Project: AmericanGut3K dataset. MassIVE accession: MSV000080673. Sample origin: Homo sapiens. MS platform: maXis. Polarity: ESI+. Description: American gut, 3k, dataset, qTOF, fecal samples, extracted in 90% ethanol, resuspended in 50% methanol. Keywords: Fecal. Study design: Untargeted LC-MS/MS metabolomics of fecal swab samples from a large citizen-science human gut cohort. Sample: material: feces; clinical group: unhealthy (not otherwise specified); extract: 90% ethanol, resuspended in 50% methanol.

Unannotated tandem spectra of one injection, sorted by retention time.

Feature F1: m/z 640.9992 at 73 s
m/z       int
===================
602.0077  100
183.9837  97
563.4295  90
602.0494  82
517.9883  74
188.9148  72
467.8243  72
163.9505  59
622.0149  59
499.1886  56
596.9393  56
512.7142  54
580.7624  54
360.2538  51
174.8752  49
274.9351  49
371.8801  49
518.1632  49

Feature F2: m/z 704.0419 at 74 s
m/z       int
===================
644.0054  100
657.9797  12
635.0270  12
470.8583  9
582.0126  8
520.0305  8
521.9992  8
268.9216  8
394.0395  8
644.9249  8
331.9529  8
409.8616  8
311.9408  7
580.7203  7
602.0176  7
646.0091  7
654.9426  7
475.9916  7

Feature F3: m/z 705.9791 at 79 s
m/z       int
===================
644.0142  100
705.9825  18
645.0114  17
686.9844  8
602.0432  6
177.0496  5
247.9695  5
236.1130  5
617.9761  5
683.9259  5
563.3980  4
662.1666  4
205.0122  4
657.9436  4
333.9378  4
469.6664  4
474.2118  4
612.8535  4

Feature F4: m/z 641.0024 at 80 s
m/z       int
===================
641.0058  100
602.0212  67
287.9797  29
457.9067  25
207.9492  25
582.0172  24
566.9754  23
285.9510  20
371.9681  20
291.7268  19
270.9358  18
332.2064  18
379.8503  18
373.9305  17
473.0653  17
201.9713  17
243.9070  17
290.9140  17

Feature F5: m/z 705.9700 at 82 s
m/z       int
===================
644.0072  100
705.9749  26
645.0097  18
509.2061  11
157.0176  10
88.0742   10
378.9559  10
582.0298  9
411.8172  9
702.9460  9
254.8905  8
398.8049  8
544.0057  8
602.0155  8
415.9523  7
442.7582  7
551.9732  7
372.9718  7

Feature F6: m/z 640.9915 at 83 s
m/z       int
===================
640.9999  100
395.9631  57
247.9394  46
412.9888  36
576.4822  36
542.0331  33
472.9582  32
582.0096  30
594.7971  29
625.8600  29
291.9461  28
638.0667  28
134.9221  27
432.9077  26
622.0299  26
381.0346  24
478.9568  24
523.0552  24

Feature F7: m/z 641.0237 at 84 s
m/z       int
===================
352.8802  100
408.1846  84
539.9978  75
562.8733  75
570.4097  73
541.9903  68
536.4182  66
258.9763  61
229.9194  59
271.9343  59
139.0108  57
622.0269  57
603.0416  55
520.0093  52
558.7282  52
637.7882  52
232.9293  50
461.7097  50

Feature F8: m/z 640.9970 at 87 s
m/z       int
===================
641.0029  100
602.0298  38
604.1269  34
245.9373  24
521.9946  24
540.0019  24
475.6833  23
603.0153  23
191.9585  19
541.6960  19
562.0132  19
245.9694  17
337.2087  17
591.1455  17
244.9283  16
597.9881  16
570.8217  16
311.0039  15

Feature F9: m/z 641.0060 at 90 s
m/z       int
===================
602.0282  100
641.0078  99
455.9919  78
622.0405  57
617.9664  45
464.3588  42
482.8655  42
540.0147  42
290.9322  41
582.0123  39
518.9960  38
534.9202  36
269.9982  35
459.8430  35
251.9341  33
454.0017  33
479.3730  33
524.9887  29

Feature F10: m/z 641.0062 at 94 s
m/z       int
===================
247.9374  100
520.4515  100
602.0048  92
614.2491  86
496.7270  81
393.9560  73
506.7896  70
582.7505  70
468.8542  68
621.1169  68
571.7472  65
575.6841  62
497.9988  59
622.0317  59
249.0459  57
552.8515  57
306.9384  51
447.3590  51

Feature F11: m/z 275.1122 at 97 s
m/z       int
===================
275.1094  100
216.9660  11
97.0629   10
158.9272  9
259.1082  9
188.8972  9
171.1393  8
134.9662  8
254.0097  8
265.0249  8
181.0386  8
250.9315  7
203.9044  6
220.9059  6
99.9903   6
152.8954  5
203.0616  5

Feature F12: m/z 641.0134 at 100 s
m/z       int
===================
641.0054  100
602.0236  84
540.0001  28
228.9759  23
460.8657  20
516.8705  20
603.0206  20
229.9619  18
439.9824  18
278.0390  17
222.9630  16
601.9587  14
541.9840  14
204.1406  13
560.7860  13
317.0270  12
389.9524  12
583.0175  12

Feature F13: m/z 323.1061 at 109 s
m/z       int
===================
277.0947  100
163.0267  20
251.0820  15
233.0780  14
278.0920  11
232.7599  9
132.9268  8
149.1040  7
143.0629  7
181.0390  7
297.0273  7
207.0563  6
286.9118  6
311.3107  5
205.0672  5

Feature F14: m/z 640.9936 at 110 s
m/z       int
===================
640.9930  100
602.0204  90
294.1787  75
204.9811  66
256.9669  57
166.0103  47
226.0853  47
388.0727  43
188.0119  41
204.9403  40
260.9724  40
351.9676  40
608.5709  38
208.9237  37
330.9972  37
334.9536  35
547.7898  35
633.0001  35

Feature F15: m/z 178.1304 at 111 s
m/z       int
===================
132.0042  100
119.0507  74
130.9629  52
150.0160  52
158.9546  51
91.0545   43
121.0666  34
137.0852  32

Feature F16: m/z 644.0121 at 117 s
m/z       int
===================
644.0072  100
602.0253  14
269.0079  8
626.2193  8
641.0156  8
355.0728  7
526.9998  7
495.9693  6
398.3434  6
500.7968  6
348.2049  6
527.1264  6
297.7233  6
337.1969  6
475.9989  5
538.6713  5
248.9371  5
393.1295  5

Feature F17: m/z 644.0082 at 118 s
m/z       int
===================
644.0093  100
602.0267  9
530.5466  8
540.0062  8
209.0334  7
640.9913  6
83.0234   6
641.2004  5
505.4356  5
562.0012  5
246.9835  4
304.8846  4
379.9136  4
581.9423  4
611.0613  4
318.9247  4
291.9654  4
337.8977  4

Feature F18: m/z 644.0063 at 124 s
m/z       int
===================
644.0072  100
602.0204  23
641.0032  18
582.0178  6
641.5253  5
272.9852  5
527.7759  5
541.0636  5
229.0698  5
256.1364  5
374.9552  5
441.2672  5
640.9152  5
304.0093  4
171.0589  4
244.9245  4
622.0451  4
199.0229  4

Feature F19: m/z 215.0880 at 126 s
m/z       int
===================
215.0858  100
192.9536  14
176.9378  13
141.0549  9
99.0441   8
190.9577  7
173.9760  6
149.9363  6
192.9989  6

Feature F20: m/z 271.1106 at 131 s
m/z       int
===================
271.1115  100
253.0844  43
159.0529  15
226.0724  13
213.0541  11
268.0486  10
81.0726   10
183.0632  9
226.1360  9
228.0807  7
157.0551  7
194.9483  7
247.9589  6
169.0390  6
223.9882  5
134.0452  5
228.8463  5
238.9245  5

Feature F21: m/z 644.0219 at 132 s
m/z       int
===================
640.9971  100
544.8866  33
310.9385  32
467.9618  32
496.0501  27
602.0168  27
371.3375  25
447.0126  25
240.8863  25
518.5414  25
559.8680  24
163.9498  23
437.0914  23
642.0062  23
431.0470  21
525.0953  21
346.8100  21
371.7965  21

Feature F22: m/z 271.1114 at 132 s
m/z       int
===================
253.0816  100
211.0574  32
184.0524  30
159.0565  28
254.0882  21
120.0403  20
237.1199  18
228.0936  17
196.1035  16
226.0693  14
131.0004  12
222.9331  12
145.0422  11
244.0995  11
246.9823  11
254.2422  11
196.0673  11
199.0607  11

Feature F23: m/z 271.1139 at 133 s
m/z       int
===================
253.0854  100
184.0529  75
211.0621  71
185.0458  56
169.0655  49
147.0563  45
157.0995  41
169.0392  36
120.0437  35
160.0611  35
211.9449  35
228.0884  35
229.9941  32
244.1661  31
231.9169  29
237.0610  29
200.9819  23

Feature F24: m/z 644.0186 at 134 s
m/z       int
===================
644.0167  100
640.9969  19
602.0169  11
603.0261  8
640.9413  7
323.0273  7
242.9265  6
554.3982  6
307.9845  6
562.0088  6
245.1121  5
582.8985  5
267.9815  5
540.0118  5
599.0031  5
605.0491  5
556.9932  5
345.1134  4

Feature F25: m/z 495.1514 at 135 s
m/z       int
===================
495.1442  100
296.8655  16
461.1977  12
375.1994  11
460.0324  11
416.0402  11
419.8312  10
216.8752  9
259.9675  9
287.1487  9
443.9696  9
158.9239  8
329.1063  8
206.9284  7
476.1787  7
332.0250  7
349.1099  7
479.1815  7

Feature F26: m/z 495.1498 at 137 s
m/z       int
===================
495.1456  100
109.9351  13
364.7473  12
297.0945  11
401.8772  11
462.4182  11
297.0222  10
194.0390  10
153.9415  9
242.1069  9
304.9897  9
273.1019  9
399.8326  8
89.0564   8
254.9304  8
379.0692  8
292.8047  7
337.2076  7

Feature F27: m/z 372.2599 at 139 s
m/z       int
===================
327.2002  100
372.2616  68
338.9926  20
359.9990  14
195.1237  14
348.7308  13
348.9280  13
355.1639  13
328.1987  12
309.1512  12
103.0408  11
277.0061  10
243.9558  10
247.9432  10
111.0785  9
296.9886  9
131.0692  9
133.0826  9

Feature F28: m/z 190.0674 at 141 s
m/z       int
===================
190.0674  100
126.0452  24
161.0651  17
139.0516  14
113.0197  8
168.0561  7
167.9839  7
177.0587  5
181.0405  5
148.0541  5
168.9517  5
150.0902  5

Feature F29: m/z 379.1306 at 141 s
m/z       int
===================
377.1415  100
379.1311  57
319.1372  32
251.0797  6
118.0815  5
169.0012  4
321.1358  4
94.0460   4
362.0509  4
377.0116  4
376.9828  4
335.4060  4
195.0487  4
116.9904  4
255.2345  3
214.9754  3
310.9002  3

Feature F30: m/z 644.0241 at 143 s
m/z       int
===================
640.9996  100
329.9613  89
190.9139  82
259.1620  76
219.1310  67
216.0646  64
577.1014  64
157.1004  60
286.1477  60
221.1134  58
520.5400  58
463.9445  56
582.2214  56
191.9612  53
312.9476  53
341.0849  53
227.9870  51
305.0886  51

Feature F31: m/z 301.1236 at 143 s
m/z       int
===================
301.1249  100
252.2339  10
259.0890  8
206.9332  7
131.9946  6
240.1225  6
181.0526  6
203.0082  6
238.1814  6
214.0583  6
283.1710  6
284.0832  6
212.0695  5
79.0550   5
284.2884  5
299.0795  5

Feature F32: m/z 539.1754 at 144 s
m/z       int
===================
539.1754  100
419.2241  22
438.2397  8
466.9948  7
284.9842  7
81.0684   7
169.0233  7
470.8872  7
273.1496  6
113.0062  6
226.9643  6
458.1894  6
398.0479  5
437.2314  5
529.1534  5
355.1277  5
355.2101  5
433.7619  5

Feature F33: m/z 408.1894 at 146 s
m/z       int
===================
408.1936  100
360.2484  29
406.2345  29
246.1474  24
258.8765  21
271.0362  20
383.9632  19
154.0514  19
226.0066  19
309.8807  19
164.1591  17
305.1584  17
363.9065  17
392.1838  17
307.8667  17
386.1700  17
79.0520   16
212.1266  14

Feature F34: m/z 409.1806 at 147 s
m/z       int
===================
407.1877  100
409.1805  88
267.8680  4
329.0322  3
231.9918  3
233.0756  3
326.1357  3
348.0555  3

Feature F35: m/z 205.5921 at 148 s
m/z       int
===================
183.0776  100
161.0650  48
189.0441  14
181.0385  13
163.0266  11
185.0770  10
156.0152  8
182.0107  8
183.0386  8
148.0582  7
182.0449  7
147.0528  6
159.0406  6
171.9842  6
161.0180  5
108.0466  5
117.0681  5
162.0562  5

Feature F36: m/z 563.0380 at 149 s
m/z       int
===================
293.0142  100
294.0216  12
295.0103  12
481.2621  9
271.0291  8
482.2679  7
311.0193  5
467.0588  5
231.9978  5
86.0992   4
345.0057  4
371.0988  3
148.0593  3
469.3734  3
130.8718  3
311.2399  3

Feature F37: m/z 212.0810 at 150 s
m/z       int
===================
212.0825  100
183.0779  40
161.0657  21
93.9825   13
152.0615  13
139.0426  12
190.0846  10
126.0431  9
155.0476  9
148.9822  8
167.9049  8
199.0076  7
188.9850  6
207.0558  5
185.1722  5

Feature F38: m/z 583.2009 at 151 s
m/z       int
===================
583.1992  100
483.2657  11
481.2635  10
177.2198  8
558.0115  8
367.0399  8
208.9631  7
503.2874  7
287.1602  7
555.5966  7
438.2473  6
444.2440  6
352.0227  6
381.2249  6
336.9638  6
507.0667  6
581.1579  6
202.1042  6

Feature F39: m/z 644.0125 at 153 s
m/z       int
===================
644.0089  100
641.0121  46
602.0279  24
274.1959  13
642.2638  13
285.0978  11
594.7997  11
259.1450  11
534.1074  11
641.4816  10
133.1055  10
641.2547  9
605.1090  9
557.6810  9
637.9829  9
640.9639  9
158.9814  8
195.0145  8

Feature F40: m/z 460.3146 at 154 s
m/z       int
===================
460.3118  100
415.2523  39
416.2613  12
133.0876  8
303.1231  8
89.0598   8
221.1407  8
177.1118  6
263.0874  6
385.2614  5
313.2022  5
412.0634  5
321.1332  5
162.0631  4
219.1048  4
285.1699  4
362.3627  4
441.2619  4

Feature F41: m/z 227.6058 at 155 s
m/z       int
===================
205.0906  100
161.0661  52
207.0537  47
183.0783  41
163.0285  23
145.0175  19
189.0381  15
181.0376  11
100.9937  9
209.2659  9
225.0650  9
89.0570   8
160.0667  8
117.0395  7
152.0596  6
147.0453  6
205.0441  5
139.0551  5

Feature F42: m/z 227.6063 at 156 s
m/z       int
===================
183.0791  100
205.0907  88
161.0621  47
207.0535  36
189.0431  25
145.0160  23
163.0263  22
181.0384  18
139.0460  11
205.0494  10
225.0652  10
148.0556  9
208.1020  8
148.0304  8
84.9589   8
189.0658  7
152.0593  7
164.0210  6

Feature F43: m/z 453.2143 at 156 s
m/z       int
===================
451.2150  100
393.2099  10
453.2189  8
394.2120  3

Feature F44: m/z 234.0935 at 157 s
m/z       int
===================
234.0938  100
161.0633  29
205.0932  25
126.0418  21
155.0437  15
183.0779  13
133.0358  12
174.0693  11
181.0419  10
211.9407  10
108.0907  10
188.9659  8
164.9213  8
186.9559  8
123.0901  7
181.0069  7
183.1010  7
193.1288  5

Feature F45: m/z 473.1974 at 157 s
m/z       int
===================
473.1971  100
432.8912  6
166.0554  6
205.0795  6
441.1789  6
165.0554  5
279.1198  5
175.0609  5
133.0803  5
207.0822  4
433.2011  4
455.2375  4
216.9567  4
233.0651  4
298.8740  4
371.2182  4
132.0725  4
237.0663  4

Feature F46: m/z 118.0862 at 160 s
m/z       int
===================
118.0865  100
116.0078  10

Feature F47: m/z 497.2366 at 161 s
m/z       int
===================
497.2361  100
495.2388  41
495.1496  3
419.8881  2
495.1938  2
494.5448  2
395.8132  2
418.0938  2
494.5993  2
184.8875  2
483.1597  2
270.0834  1
469.6911  1
231.9547  1
281.0166  1
295.0512  1

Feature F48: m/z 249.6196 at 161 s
m/z       int
===================
227.1046  100
205.0905  35
183.0778  30
233.0693  27
161.0686  27
163.0284  20
207.0535  18
189.0436  16
139.0500  9
211.0450  8
181.0379  8
203.8173  5
221.0694  5
225.0655  5
205.0377  5
218.1011  5
208.0700  4
98.9727   4

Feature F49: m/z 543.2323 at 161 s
m/z       int
===================
497.2253  100
251.0766  20
498.2288  18
541.2777  14
321.1194  11
163.0296  11
277.0960  11
524.2723  9
207.0562  8
507.5123  8
145.0090  7
499.2313  7
233.0762  7
365.1502  6
453.1881  6
181.0423  5
497.1697  5
541.2214  5

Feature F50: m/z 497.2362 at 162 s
m/z       int
===================
495.2406  100
497.2362  34
437.2376  9

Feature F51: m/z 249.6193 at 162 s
m/z       int
===================
227.1040  100
207.0520  54
183.0778  45
163.0288  42
205.0916  35
233.0691  24
189.0420  16
145.0146  15
208.0551  13
139.0511  13
196.0880  12
161.0655  11
181.0382  9
148.0550  8
126.0451  7
129.0546  6
152.0566  6
163.8425  6

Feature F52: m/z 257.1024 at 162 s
m/z       int
===================
257.1024  100
146.0417  80
227.1050  47
205.0139  46
205.0856  46
225.0905  38
147.0361  37
243.7902  36
235.0612  33
203.0677  32
134.0202  28
161.0667  28
223.0287  25
161.0480  24
235.0921  20
109.0633  20
193.0325  20
234.9638  20

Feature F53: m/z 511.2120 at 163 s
m/z       int
===================
511.2064  100
509.2214  54
451.2222  15
245.0202  14
137.0594  12
152.8905  12
306.2969  12
410.0189  11
468.1746  11
509.2766  11
437.1852  10
495.2964  10
196.1396  9
277.1026  9
423.0958  8
509.1247  8
468.8559  8
123.1139  7

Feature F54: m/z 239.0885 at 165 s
m/z       int
===================
239.0874  100
199.0900  9
145.0630  8
209.0469  7
205.0263  6
232.9986  6
177.9842  6
217.0322  5

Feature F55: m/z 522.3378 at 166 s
m/z       int
===================
503.3062  100
520.3329  95
89.0598   44
133.0858  43
504.3096  22
177.1125  19
221.1385  6
505.3124  5
522.3405  4
265.1642  4
134.0894  3

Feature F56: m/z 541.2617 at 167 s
m/z       int
===================
541.2631  100
539.2679  95
481.2656  12

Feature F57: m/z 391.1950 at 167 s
m/z       int
===================
391.1986  100
389.1833  13
349.0063  11
136.9770  8
202.9727  6
250.9473  6
367.0648  6
389.1322  6
181.9878  6
154.9847  5
220.1210  5
272.9265  5
366.0992  5
181.9534  5
347.0323  4
303.1569  4
135.0176  3
245.9395  3

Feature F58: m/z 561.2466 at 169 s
m/z       int
===================
561.2487  100
193.0612  12
163.0349  7
222.0253  7
547.7376  6
261.2297  6
559.3372  6
177.1102  5
260.1013  5
284.9268  5
399.1127  5
194.0277  5
221.1408  5
377.9534  5
378.9876  5
279.0981  5
306.8537  5
393.0781  5

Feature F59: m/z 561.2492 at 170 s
m/z       int
===================
561.2473  100
547.3340  54
177.1091  32
133.0894  31
89.0602   29
221.1373  14
497.0067  11
323.1781  11
420.4571  11
476.2506  10
516.2772  10
327.1283  10
404.8639  10
456.2631  9
355.2185  9
376.9818  9
115.0780  8
167.0456  8

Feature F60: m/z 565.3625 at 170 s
m/z       int
===================
547.3319  100
133.0857  46
565.3618  44
89.0595   38
548.3356  24
177.1129  18
221.1379  6
549.3405  5
265.1633  4
353.2177  4
87.0439   4
